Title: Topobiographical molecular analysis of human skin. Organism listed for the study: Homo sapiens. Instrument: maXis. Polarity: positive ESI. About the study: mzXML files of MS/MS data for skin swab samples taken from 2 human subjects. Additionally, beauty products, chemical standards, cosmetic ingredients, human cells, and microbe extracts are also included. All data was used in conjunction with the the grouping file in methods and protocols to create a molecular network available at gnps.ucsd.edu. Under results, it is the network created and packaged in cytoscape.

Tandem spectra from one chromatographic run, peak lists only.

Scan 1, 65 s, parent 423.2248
160.961 102
171.142 133
173.048 93
184.922 172
191.062 108
195.061 120
205.009 133
271.003 118
272.970 93
287.040 264
288.042 90
291.230 124
293.001 102
307.061 111
361.037 104
371.050 99
379.248 115
423.221 999

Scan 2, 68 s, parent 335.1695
106.034 44
140.977 54
142.993 58
149.059 119
151.069 63
178.919 53
192.018 42
199.031 35
215.067 43
239.149 37
275.009 42
293.038 48
332.128 63
333.158 39
333.202 52
335.169 999

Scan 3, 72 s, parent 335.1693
150.063 44
161.960 45
185.889 47
239.977 36
268.166 47
283.838 52
288.038 35
289.092 34
296.675 32
296.733 27
298.191 45
317.212 29
335.170 999

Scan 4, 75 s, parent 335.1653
144.974 63
149.061 54
163.075 66
205.066 32
234.908 28
235.006 50
246.999 27
254.110 40
261.924 63
269.065 51
299.067 78
313.035 38
315.171 58
323.237 56
335.170 999

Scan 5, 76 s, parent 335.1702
133.017 41
141.000 58
147.980 54
149.059 34
150.063 33
151.069 47
193.041 53
195.008 49
211.073 55
216.815 35
223.023 49
230.174 39
258.901 41
259.000 46
264.007 38
295.194 31
297.227 41
335.168 999

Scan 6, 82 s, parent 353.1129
100.990 123
112.991 116
131.001 119
169.986 121
197.066 112
219.053 294
220.062 103
227.056 121
250.059 100
263.079 347
267.157 116
272.118 105
286.178 107
303.184 96
307.107 999
308.109 253
308.946 105
309.107 112

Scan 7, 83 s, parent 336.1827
165.162 856
193.022 999
209.087 666
229.077 697
248.919 571
290.962 761
295.190 571
317.049 555
330.102 460
332.378 396
332.404 301
333.104 444
334.179 587

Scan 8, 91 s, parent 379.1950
151.008 89
187.054 103
193.061 91
225.038 60
254.174 142
295.194 110
299.150 103
333.151 113
350.765 70
379.195 999

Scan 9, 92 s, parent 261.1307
156.141 128
170.921 113
192.934 88
201.931 106
233.897 98
259.166 88
261.133 999

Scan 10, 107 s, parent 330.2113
101.062 141
149.060 248
160.992 149
216.905 123
225.142 144
236.129 97
243.890 99
251.145 272
265.256 115
267.167 125
271.023 89
284.173 112
311.184 152
311.945 141
313.134 123
313.187 999
314.189 144
315.197 118

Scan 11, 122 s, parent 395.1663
98.971 129
100.994 178
131.003 155
136.045 161
145.020 118
151.130 118
154.993 135
187.005 152
189.051 129
242.104 175
263.090 129
335.158 123
336.174 126
351.135 999
352.132 190
377.184 144
393.214 810
395.172 347

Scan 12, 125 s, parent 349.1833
105.067 48
126.142 76
136.884 40
156.134 61
199.024 77
219.049 40
262.104 52
263.074 50
267.092 53
270.127 50
287.094 62
307.117 46
308.149 73
311.061 46
311.173 39
333.118 57
347.166 102
349.186 999

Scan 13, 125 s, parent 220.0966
98.973 116
105.036 111
112.984 118
123.021 129
143.984 129
151.003 88
158.013 82
161.993 67
166.987 93
176.065 157
182.018 49
201.042 88
205.117 88
206.967 103
207.055 106
214.065 155
220.096 999

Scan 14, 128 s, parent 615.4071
90.062 48
99.078 84
125.061 45
128.104 45
156.138 669
157.141 221
214.021 43
259.201 999
260.205 225
262.097 41
262.204 53
539.175 41
573.260 41

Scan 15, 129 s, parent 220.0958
112.988 75
143.965 69
144.964 94
145.019 85
145.053 77
145.192 69
154.056 128
157.015 69
161.995 66
163.029 96
171.030 58
173.012 73
175.019 68
198.081 115
200.078 85
201.030 83
207.053 75
220.096 999

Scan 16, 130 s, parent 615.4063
156.138 531
157.140 50
259.203 999
260.204 139

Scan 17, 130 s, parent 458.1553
112.988 95
133.088 96
145.017 166
145.089 86
145.950 86
175.028 152
219.047 84
250.024 105
263.084 139
279.127 89
307.097 157
351.131 141
379.182 87
395.161 999
396.164 130
413.131 205
445.268 125
458.159 153

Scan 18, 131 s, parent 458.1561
100.992 139
133.086 103
145.016 88
163.026 169
175.030 103
177.105 108
189.036 91
189.113 154
212.030 99
251.164 112
286.134 108
339.208 101
395.160 999
396.167 186
397.157 116
413.129 186
414.136 122
445.268 169

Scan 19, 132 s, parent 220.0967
105.032 96
113.994 51
115.007 55
142.910 56
144.981 40
145.017 40
145.048 50
146.018 44
152.060 61
167.066 49
176.072 49
184.854 41
196.929 55
198.081 104
199.075 52
202.969 45
218.102 47
220.097 999

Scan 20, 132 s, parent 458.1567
133.084 105
145.016 101
151.091 103
175.096 126
177.107 114
193.041 105
251.147 103
256.134 110
263.084 99
288.116 101
307.107 168
351.132 141
395.159 999
396.161 310
397.167 120
401.236 97
413.134 155
445.265 213

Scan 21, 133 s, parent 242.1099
100.989 109
110.976 80
116.963 76
118.998 62
139.853 74
145.017 72
153.045 60
160.029 76
167.061 73
176.076 62
177.048 80
183.920 60
189.042 63
213.064 79
220.057 67
220.097 125
233.073 107
242.110 999

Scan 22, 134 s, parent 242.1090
112.986 67
115.054 50
132.046 79
142.965 58
145.015 60
145.053 55
147.975 64
153.129 69
161.904 70
176.063 69
189.047 79
190.058 71
205.191 102
219.052 69
220.054 61
220.097 95
223.204 48
242.109 999

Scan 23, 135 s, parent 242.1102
100.992 74
109.099 70
116.946 60
130.999 66
135.114 84
154.068 66
160.039 63
167.064 84
174.013 94
175.024 69
191.065 65
198.078 79
205.191 70
220.059 89
220.096 131
233.074 73
233.098 70
242.111 999

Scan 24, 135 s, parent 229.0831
132.023 153
133.085 135
139.032 148
146.958 140
152.023 153
153.038 158
154.036 275
160.994 148
176.049 324
177.051 143
185.057 143
197.074 138
198.065 306
199.063 135
204.008 194
204.994 212
206.065 135
229.083 999

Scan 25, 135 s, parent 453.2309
114.948 69
129.965 80
146.951 65
158.992 68
160.994 77
178.978 66
199.033 72
217.087 72
250.098 69
251.044 68
251.098 103
253.100 92
278.094 69
281.061 80
326.078 74
366.111 92
423.230 66
453.232 999

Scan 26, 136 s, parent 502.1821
133.086 132
134.962 121
145.083 198
171.103 119
187.027 200
189.114 202
201.047 123
219.056 347
224.063 123
245.071 263
263.076 241
349.121 123
395.157 171
439.185 999
440.189 184
441.200 165
457.166 134
489.292 428

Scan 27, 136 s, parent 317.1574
105.030 85
112.992 81
133.019 89
149.057 76
155.064 120
160.972 68
170.157 99
208.015 99
213.091 66
214.184 87
222.100 107
241.106 58
262.120 93
285.163 72
293.069 76
294.043 99
295.125 93
317.160 999

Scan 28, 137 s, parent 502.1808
100.988 52
124.987 47
145.011 124
187.024 49
189.045 88
207.015 66
219.054 151
233.134 53
237.037 47
242.092 50
263.086 89
333.126 71
351.134 70
401.243 57
439.185 999
440.188 154
457.150 108
489.289 143

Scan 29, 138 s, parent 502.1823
101.057 63
145.017 101
157.020 70
189.110 78
195.118 106
233.071 64
263.078 105
295.179 99
307.107 123
351.132 86
395.158 109
401.235 64
439.186 999
440.187 282
457.164 200
458.157 148
459.155 98
489.296 127

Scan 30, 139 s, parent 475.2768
101.058 275
133.083 363
145.085 441
146.090 302
151.097 157
163.095 321
189.111 483
195.121 258
205.009 162
207.055 216
207.125 313
251.148 260
263.074 210
273.108 260
313.183 197
439.189 474
440.187 164
475.276 999

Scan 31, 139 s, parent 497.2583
101.061 48
104.924 57
115.980 49
133.092 48
162.984 44
174.000 44
177.043 52
237.019 47
293.127 60
295.121 102
301.141 50
377.148 46
379.136 52
450.166 77
457.165 65
459.164 69
460.156 74
497.259 999

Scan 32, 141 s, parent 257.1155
98.969 96
100.988 227
107.081 104
124.992 128
141.026 120
145.017 96
145.051 98
148.991 104
155.134 100
156.138 110
160.057 94
189.075 118
200.875 96
204.084 130
234.125 110
235.100 114
242.024 108
257.114 999

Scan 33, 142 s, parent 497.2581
160.985 39
164.983 38
177.117 61
195.128 42
204.997 42
205.032 55
264.123 47
272.889 39
274.108 48
279.140 42
295.127 60
295.235 42
335.078 37
398.987 51
399.241 44
455.159 43
457.167 50
497.260 999

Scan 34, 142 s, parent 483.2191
145.020 71
161.995 53
173.012 53
187.027 53
220.092 68
233.065 48
242.120 74
263.082 53
264.046 41
264.121 59
286.138 60
293.059 43
295.990 60
427.266 46
439.187 81
440.182 84
481.256 212
483.220 999

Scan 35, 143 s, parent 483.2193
112.990 46
113.032 60
142.996 55
189.006 46
207.021 52
209.018 65
219.052 42
228.022 41
242.104 70
249.101 45
264.127 174
286.155 73
297.127 64
307.114 48
353.089 39
439.189 52
481.258 140
483.223 999

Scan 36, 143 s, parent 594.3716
119.009 204
133.086 702
145.017 260
177.113 436
215.127 286
233.135 365
234.138 161
277.165 309
309.194 201
327.205 249
483.206 416
484.224 277
517.163 161
527.245 207
577.341 999
578.349 555
579.346 192
594.377 334

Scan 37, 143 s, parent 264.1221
110.972 45
115.005 58
145.015 69
160.974 40
161.100 39
167.066 33
173.046 40
183.044 35
189.044 38
189.078 49
191.040 40
211.090 57
212.065 59
233.070 40
235.085 47
236.988 35
242.111 101
264.123 999

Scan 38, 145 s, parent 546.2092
131.000 78
133.084 89
145.017 66
177.112 73
189.044 142
189.114 82
207.118 72
219.053 150
233.136 67
263.082 75
307.108 69
439.189 93
483.212 999
484.217 148
501.188 203
533.320 112
543.290 82
546.215 85

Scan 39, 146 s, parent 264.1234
100.990 113
115.003 27
133.085 30
145.018 60
163.029 36
167.065 33
171.033 30
189.042 27
207.057 47
211.097 30
220.098 35
233.065 30
237.063 27
242.111 112
244.064 38
244.101 28
245.084 31
264.124 999

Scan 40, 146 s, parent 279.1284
109.045 69
115.012 61
115.961 60
137.058 57
145.016 86
145.058 55
153.994 56
160.047 59
167.061 61
168.026 65
174.071 59
189.045 61
204.079 61
205.083 70
219.061 61
257.120 68
263.082 99
279.129 999

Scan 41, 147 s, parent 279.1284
115.029 56
116.997 56
119.030 57
145.173 60
149.020 48
167.059 52
182.066 108
189.076 72
204.085 139
226.102 56
239.072 51
248.113 59
255.135 57
256.143 47
257.115 47
265.152 53
275.085 57
279.128 999

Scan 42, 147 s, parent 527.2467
100.986 85
154.058 56
201.042 55
207.050 63
217.066 61
219.049 95
221.058 68
233.074 84
242.110 66
257.064 61
286.145 70
307.113 114
308.152 75
347.966 57
483.208 484
484.217 92
525.292 101
527.250 999

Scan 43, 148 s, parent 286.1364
116.033 71
150.015 79
161.070 63
161.100 75
163.035 57
190.071 71
197.074 60
198.069 69
208.067 60
219.052 58
220.054 54
220.095 63
220.216 53
242.107 72
263.085 74
264.122 111
283.014 64
286.137 999

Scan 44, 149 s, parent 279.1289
100.992 133
110.033 147
123.036 133
132.046 106
145.022 129
145.084 180
149.022 129
154.056 117
175.022 104
176.071 113
176.993 113
189.072 117
204.082 210
219.056 198
236.043 126
257.150 147
277.071 122
279.130 999

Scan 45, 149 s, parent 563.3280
101.058 183
133.085 999
134.088 164
145.084 275
163.096 196
177.111 194
189.112 233
207.121 153
251.151 164
253.154 155
269.162 194
295.179 144
317.136 225
323.156 159
481.264 314
519.305 150
527.239 229
563.321 233

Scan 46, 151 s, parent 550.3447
101.059 114
133.086 506
145.085 125
177.111 372
189.111 249
215.127 96
221.139 157
233.140 96
239.153 94
283.173 99
308.152 197
310.129 250
313.194 99
327.201 90
489.285 123
533.319 999
534.320 374
550.347 198

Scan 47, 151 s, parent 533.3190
133.085 999
134.088 140
145.085 289
175.099 77
177.112 674
178.117 61
190.113 74
207.120 70
221.138 108
233.137 99
239.149 138
251.148 66
277.169 69
286.138 244
295.176 125
489.290 76
530.247 63
533.314 222

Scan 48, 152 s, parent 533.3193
101.058 148
131.070 91
133.085 999
145.085 278
146.086 79
175.095 120
177.112 502
189.112 189
195.123 181
215.130 88
221.137 154
233.136 219
239.150 111
264.126 72
283.184 82
286.133 177
530.239 73
533.315 223

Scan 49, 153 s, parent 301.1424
116.029 56
145.017 145
167.063 98
173.070 49
175.093 47
176.071 86
181.037 45
189.047 77
204.082 88
207.060 48
212.099 54
219.053 118
226.095 170
231.023 49
248.107 76
263.077 72
266.907 45
301.142 999

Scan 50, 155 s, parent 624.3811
101.058 252
133.084 410
145.087 327
177.110 285
189.113 395
221.135 191
239.155 296
307.177 193
313.185 266
339.201 228
525.286 228
555.300 461
571.260 206
587.229 211
589.239 230
607.352 999
608.360 474
621.211 274

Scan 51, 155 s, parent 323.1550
139.035 47
145.015 43
160.057 44
189.045 79
201.044 50
211.093 46
219.052 69
225.085 47
233.107 45
241.031 47
248.111 45
249.073 58
263.080 45
277.097 44
279.131 67
293.091 86
314.092 47
323.155 999

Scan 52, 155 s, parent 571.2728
100.992 24
145.014 27
172.038 26
189.040 27
189.083 27
207.061 26
215.058 27
234.089 23
263.071 26
296.114 27
308.149 131
410.175 23
413.015 29
524.886 27
528.251 25
541.232 28
569.318 39
571.275 999

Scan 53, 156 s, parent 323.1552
126.041 54
149.010 52
154.056 60
163.024 78
175.035 49
189.076 59
211.090 47
219.056 123
226.094 48
233.107 55
242.113 49
263.082 92
295.043 47
301.141 61
305.158 85
307.107 48
313.204 55
323.155 999

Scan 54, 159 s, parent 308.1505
100.989 33
131.001 20
145.018 44
145.053 31
146.029 16
171.034 25
175.030 21
177.114 24
189.045 76
201.044 20
207.056 23
219.054 26
220.091 28
233.070 27
255.115 26
277.127 17
286.135 37
308.151 999

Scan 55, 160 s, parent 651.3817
133.085 999
145.084 420
175.093 330
177.115 213
178.118 282
189.111 537
207.120 321
221.137 207
233.139 618
251.147 237
269.153 327
283.178 249
295.178 201
357.211 303
569.315 237
599.314 252
615.294 516
651.383 561

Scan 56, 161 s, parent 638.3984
133.083 527
177.112 239
189.113 357
190.121 111
219.116 152
233.136 178
277.164 233
295.168 131
327.203 231
354.153 163
427.267 115
471.287 196
515.308 141
604.354 124
621.371 999
622.373 394
623.381 192
638.395 237

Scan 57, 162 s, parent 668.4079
133.084 312
189.111 237
221.134 202
233.138 292
239.152 191
251.148 191
295.172 161
296.180 200
307.181 147
401.243 276
569.302 147
600.325 145
631.254 170
633.260 165
651.382 999
652.390 204
653.390 262
665.408 276

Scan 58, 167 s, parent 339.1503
160.975 87
174.000 96
174.989 75
205.006 82
207.011 121
220.079 100
242.092 178
265.102 73
281.022 84
286.109 71
299.001 130
299.022 125
301.001 92
307.068 72
317.010 77
317.133 134
337.106 335
339.149 999

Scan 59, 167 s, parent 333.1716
124.080 64
133.086 100
177.113 55
215.055 54
228.198 52
233.064 49
239.150 52
251.148 45
286.134 69
305.154 41
306.803 40
313.975 52
314.979 84
330.165 294
330.665 555
330.993 41
331.166 279
333.172 999

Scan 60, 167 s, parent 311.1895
117.053 130
117.071 134
127.076 147
133.086 999
139.087 247
145.087 296
177.112 511
183.113 293
206.941 142
221.141 149
233.134 213
239.146 195
250.994 151
261.267 176
265.165 225
270.004 222
283.175 171
311.192 137

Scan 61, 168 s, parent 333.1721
130.049 43
133.085 180
139.092 38
149.057 40
177.112 98
194.957 72
222.968 48
246.140 38
289.002 60
312.978 38
314.982 153
316.976 109
317.163 49
322.183 38
330.663 178
330.985 41
331.165 87
333.172 999

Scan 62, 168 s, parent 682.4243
133.084 323
134.088 215
175.095 136
177.113 244
189.111 369
215.129 186
221.140 492
233.139 465
265.164 129
277.163 179
321.196 192
339.205 175
621.360 133
665.397 999
666.398 745
667.398 165
668.419 215
682.425 478

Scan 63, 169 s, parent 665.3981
133.085 999
134.088 98
145.085 212
146.090 110
177.114 513
189.110 281
215.126 161
221.139 160
233.140 237
235.152 125
239.146 93
265.165 98
277.162 199
321.192 147
339.204 156
383.225 96
515.297 95
665.398 350

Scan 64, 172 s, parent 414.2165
134.086 50
162.989 50
177.109 113
284.153 50
293.179 83
301.096 65
307.105 71
317.796 52
335.172 96
361.182 68
379.190 58
393.213 53
403.226 74
404.232 58
411.206 159
411.709 239
412.209 110
414.218 999

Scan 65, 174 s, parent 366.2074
133.084 935
172.088 328
177.110 500
189.109 411
192.119 460
217.104 411
233.139 328
277.162 348
283.038 495
287.144 524
302.689 304
305.157 323
306.161 377
349.182 524
355.214 353
355.715 999
361.186 842
366.203 661

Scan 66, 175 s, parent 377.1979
133.086 43
144.075 39
145.018 28
177.114 36
217.102 29
221.137 30
233.069 31
261.128 27
305.160 29
351.134 31
361.181 30
366.204 38
366.706 26
374.188 139
374.690 189
375.191 84
375.688 32
377.198 999

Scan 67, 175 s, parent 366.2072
126.075 349
133.084 999
181.091 296
192.122 291
203.108 386
213.004 296
233.144 312
239.150 455
245.972 317
247.137 307
285.135 296
313.176 296
344.170 412
349.184 713
350.188 439
354.226 423
361.186 560
366.203 825

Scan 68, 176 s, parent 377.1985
133.085 71
150.076 36
153.062 29
171.095 45
177.115 45
195.027 30
217.100 32
237.117 29
317.166 29
318.161 35
349.186 65
354.174 31
361.186 45
366.204 99
374.190 121
374.691 138
375.192 40
377.197 999

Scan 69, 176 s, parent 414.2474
102.066 254
124.085 250
133.084 771
145.088 351
160.989 337
163.096 434
177.114 858
189.107 264
195.094 254
221.137 304
239.150 300
283.176 268
295.086 999
305.151 268
339.203 261
357.211 293
411.709 702
412.215 373

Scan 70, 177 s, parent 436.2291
133.086 228
145.084 90
189.042 60
200.081 57
217.103 73
239.154 100
243.157 84
266.154 56
295.177 59
363.213 60
403.227 80
409.821 61
425.240 93
425.734 80
433.223 401
433.722 121
434.226 166
436.230 999

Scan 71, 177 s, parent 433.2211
133.086 386
145.017 157
177.113 205
199.128 147
221.137 243
233.067 163
261.131 171
284.158 179
311.078 199
327.203 171
361.180 143
370.171 199
414.251 259
414.743 251
423.228 211
425.242 555
425.737 289
433.220 999

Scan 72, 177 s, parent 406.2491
124.082 243
133.084 999
146.090 222
162.994 206
166.088 376
177.112 295
179.002 247
188.102 214
197.008 214
207.018 227
221.137 243
283.180 311
317.017 218
340.179 255
385.182 392
403.207 311
403.691 247
403.717 396

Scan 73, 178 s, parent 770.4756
101.055 99
133.085 168
177.112 119
189.110 187
215.135 122
219.119 116
221.139 155
233.138 162
239.149 120
265.164 115
371.226 103
409.253 99
535.160 96
665.394 101
753.446 999
754.458 245
755.459 137
770.476 678

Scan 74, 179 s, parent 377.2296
133.085 999
134.089 193
139.082 152
145.086 378
146.089 242
161.099 222
177.111 387
189.109 213
195.119 181
199.122 254
214.131 217
236.141 247
243.151 147
245.149 143
302.188 145
327.199 315
371.230 290
374.692 199
